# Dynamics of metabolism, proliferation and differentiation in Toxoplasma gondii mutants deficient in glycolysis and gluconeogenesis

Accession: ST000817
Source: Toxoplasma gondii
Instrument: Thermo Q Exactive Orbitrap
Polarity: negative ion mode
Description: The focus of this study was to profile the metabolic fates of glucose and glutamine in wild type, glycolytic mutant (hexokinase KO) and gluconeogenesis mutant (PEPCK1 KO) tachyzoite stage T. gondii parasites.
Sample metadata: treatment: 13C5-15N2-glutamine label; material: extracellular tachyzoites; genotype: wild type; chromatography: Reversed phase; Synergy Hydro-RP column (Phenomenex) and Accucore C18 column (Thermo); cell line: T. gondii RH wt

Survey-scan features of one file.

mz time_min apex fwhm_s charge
594.212 16.30 6.9e4 5 -
559.277 16.30 4.4e4 6 -
183.834 16.30 4.3e4 29 -
157.011 16.30 3.7e4 5 -
529.314 16.30 7.5e4 6 -
653.281 16.30 4.5e4 5 -
155.034 16.30 3.8e4 5 -
135.030 16.30 3.4e4 7 -
563.311 16.31 3.8e4 6 -
568.327 16.31 3.6e4 4 -
647.321 16.31 9.7e4 29 -
179.883 16.31 8.1e4 63 -
368.236 16.32 5.2e4 9 -
182.988 16.32 5.2e4 20 -
277.184 16.32 5.1e4 14 -
629.248 16.32 3.8e4 2 -
470.278 16.32 3.4e4 5 -
590.348 16.33 1.9e5 16 -
319.228 16.33 1.4e5 10 -
311.223 16.33 6.5e4 19 -
512.160 16.33 3.9e4 13 -
596.210 16.33 3.8e4 6 -
592.467 16.33 3.7e4 3 -
188.898 16.33 3.6e4 5 -
235.926 16.33 3.4e4 1 -
263.165 16.34 9.3e4 6 -
285.207 16.34 4.7e4 4 -
343.249 16.34 3.5e4 3 -
272.231 16.34 1.1e5 15 -
168.988 16.34 5.7e4 5 -
386.237 16.34 4.6e4 14 -
115.920 16.35 3.5e5 10 -
589.336 16.35 3.4e4 2 -
525.307 16.35 3.4e4 13 -
225.113 16.35 4.1e4 16 -
320.231 16.35 3.4e4 3 -
248.855 16.35 3.3e4 13 -
101.980 16.35 3.6e4 4 -
314.968 16.36 9.6e4 3 -
312.971 16.36 8.7e4 5 -
360.974 16.36 5.4e4 3 -
257.132 16.36 4.3e4 4 -
944.942 16.36 3.9e4 4 -
328.981 16.36 3.9e4 10 -
153.018 16.36 3.7e4 15 -
327.254 16.36 4.8e4 5 -
267.857 16.36 3.7e4 3 -
358.976 16.37 4.3e4 5 -
189.857 16.37 3.8e4 5 -
219.984 16.37 3.6e4 8 -
343.249 16.37 3.2e4 6 -
626.970 16.37 4.4e4 6 -
225.149 16.37 3.7e4 4 -
144.991 16.37 3.4e4 2 -
172.087 16.37 3.3e4 10 -
222.158 16.38 1.3e5 4 -
641.540 16.38 4.1e4 8 -
763.541 16.38 3.7e4 6 -
267.197 16.38 3.3e4 6 -
262.840 16.39 2.5e5 5 -
433.162 16.39 3.9e4 12 -
833.611 16.39 3.8e4 7 -
309.174 16.39 3.5e5 15 1
452.295 16.39 3.3e5 104 -
268.831 16.39 1.3e5 3 -
247.170 16.39 1.3e5 4 -
456.238 16.39 9.3e4 26 -
569.128 16.39 6.0e4 3 -
179.879 16.39 5.7e4 2 -
257.212 16.39 3.7e4 9 -
518.335 16.39 3.6e4 6 -
339.216 16.39 3.3e4 7 -
243.160 16.39 5.2e4 3 -
507.273 16.39 3.7e4 19 -
473.283 16.39 3.5e4 4 -
241.144 16.40 3.4e4 6 -
155.034 16.40 4.2e4 8 -
410.238 16.40 3.7e4 3 -
220.146 16.40 3.6e4 3 -
215.009 16.41 5.0e4 3 -
163.839 16.41 3.2e4 3 -
168.988 16.42 5.1e4 2 -
193.086 16.42 4.3e4 20 -
127.014 16.42 4.0e4 9 -
304.862 16.42 3.9e4 4 -
252.852 16.42 3.5e4 6 -
549.165 16.42 3.4e4 4 -
212.979 16.42 3.6e4 9 -
275.169 16.43 6.8e4 21 -
305.222 16.43 3.8e4 1 -
504.336 16.43 3.5e4 8 -
568.125 16.43 1.9e5 43 -
616.327 16.43 8.8e4 7 -
521.186 16.43 5.1e4 3 -
285.207 16.43 4.4e4 14 -
879.595 16.43 3.6e4 10 -
828.577 16.43 3.5e4 6 -
132.921 16.44 3.7e4 5 -
723.251 16.44 3.4e4 3 -
580.243 16.44 4.3e4 24 -
